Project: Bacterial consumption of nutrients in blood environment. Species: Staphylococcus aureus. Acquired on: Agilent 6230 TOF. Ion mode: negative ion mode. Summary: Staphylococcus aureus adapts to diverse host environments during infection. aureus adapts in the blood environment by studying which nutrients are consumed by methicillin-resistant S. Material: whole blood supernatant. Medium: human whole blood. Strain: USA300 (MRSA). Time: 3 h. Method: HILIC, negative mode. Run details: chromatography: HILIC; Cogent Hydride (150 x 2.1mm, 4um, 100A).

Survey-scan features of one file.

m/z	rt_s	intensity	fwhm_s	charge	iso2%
472.891	1382	1.2e4	54	-	-
240.932	1382	9.7e3	29	-	-
522.837	1382	7.7e3	7	-	-
462.851	1382	7.5e3	32	-	-
290.934	1384	9.6e3	6	-	-
486.868	1384	9.5e3	164	-	-
566.856	1384	7.4e3	27	-	-
534.845	1384	6.4e3	14	-	-
514.844	1384	6.3e3	33	-	-
258.921	1385	9.1e3	115	-	-
157.005	1385	7.8e3	7	-	-
252.935	1385	6.6e3	17	-	-
498.841	1385	6.2e3	35	-	-
490.864	1385	6.1e3	6	-	-
530.828	1386	6.6e3	43	-	-
236.952	1388	7.1e3	8	-	-
212.955	1389	1.3e4	8	-	-
414.890	1389	9.1e3	6	-	-
354.922	1390	8.4e3	10	-	-
486.863	1390	6.5e3	13	-	-
444.890	1391	8.6e3	17	-	-
231.954	1391	6.4e3	54	-	-
290.938	1392	1.1e4	6	-	-
276.922	1392	7.0e3	28	-	-
354.925	1393	9.1e3	51	-	-
211.957	1393	9.0e3	16	-	-
566.853	1393	8.1e3	10	-	-
544.837	1393	6.6e3	70	-	-
476.853	1394	6.4e3	38	-	-
116.955	1394	6.2e3	22	-	-
422.860	1394	6.2e3	38	-	-
90.131	1395	1.6e4	19	-	-
128.973	1395	1.4e4	9	-	-
196.948	1395	1.0e4	52	-	-
356.911	1395	9.0e3	8	-	-
489.885	1395	6.9e3	283	-	-
209.955	1396	1.9e4	14	-	-
360.884	1396	7.7e3	37	-	-
362.930	1397	9.0e3	7	-	-
452.860	1397	6.9e3	36	-	-
258.923	1397	6.8e3	7	-	-
524.828	1397	6.3e3	29	-	-
294.894	1398	8.5e3	24	-	-
175.966	1398	7.4e3	13	-	-
470.863	1398	6.6e3	22	-	-
111.857	1399	1.2e4	8	-	-
236.951	1399	6.8e3	12	-	-
528.842	1399	6.5e3	30	-	-
466.879	1400	7.4e3	5	-	-
362.881	1402	1.6e4	22	1	-
486.872	1402	7.1e3	9	-	-
1021.640	1403	1.2e4	9	-	-
175.968	1403	7.4e3	9	-	-
424.889	1403	6.8e3	35	-	-
530.826	1404	6.6e3	5	-	-
90.132	1405	1.6e4	8	-	-
290.936	1405	1.1e4	18	-	-
317.941	1406	6.9e3	71	-	-
514.849	1406	6.2e3	16	-	-
209.933	1408	1.8e4	9	-	-
128.975	1408	1.4e4	27	-	-
486.868	1408	8.2e3	19	-	-
352.915	1408	8.1e3	45	-	-
294.946	1408	7.6e3	8	-	-
474.876	1408	7.1e3	18	-	-
362.933	1409	1.0e4	8	-	-
532.836	1409	6.6e3	28	-	-
484.874	1409	6.2e3	17	-	-
206.956	1410	7.3e3	22	-	-
90.130	1411	1.6e4	18	-	-
155.008	1412	3.0e4	6	-	-
444.894	1412	8.2e3	19	-	-
175.965	1413	7.1e3	8	-	-
236.950	1413	6.4e3	19	-	-
452.862	1414	7.5e3	10	-	-
236.944	1414	6.9e3	9	-	-
338.899	1415	7.3e3	18	-	-
116.956	1415	6.2e3	21	-	-
1021.642	1416	1.2e4	13	-	-
466.875	1418	7.3e3	25	-	-
444.890	1420	7.8e3	6	-	-
252.936	1420	6.5e3	14	-	-
155.004	1422	3.3e4	19	-	-
566.851	1422	7.7e3	10	-	-
490.873	1422	7.0e3	14	-	-
318.928	1422	7.0e3	44	-	-
258.923	1423	7.1e3	12	-	-
500.852	1423	6.8e3	17	-	-
252.931	1423	6.3e3	19	-	-
1038.006	1424	1.0e4	43	-	-
454.856	1424	6.8e3	33	-	-
443.904	1427	6.2e3	5	-	-
472.886	1429	1.1e4	7	-	-
482.852	1429	6.8e3	14	-	-
128.975	1430	1.4e4	7	-	-
1038.014	1431	8.6e3	6	-	-
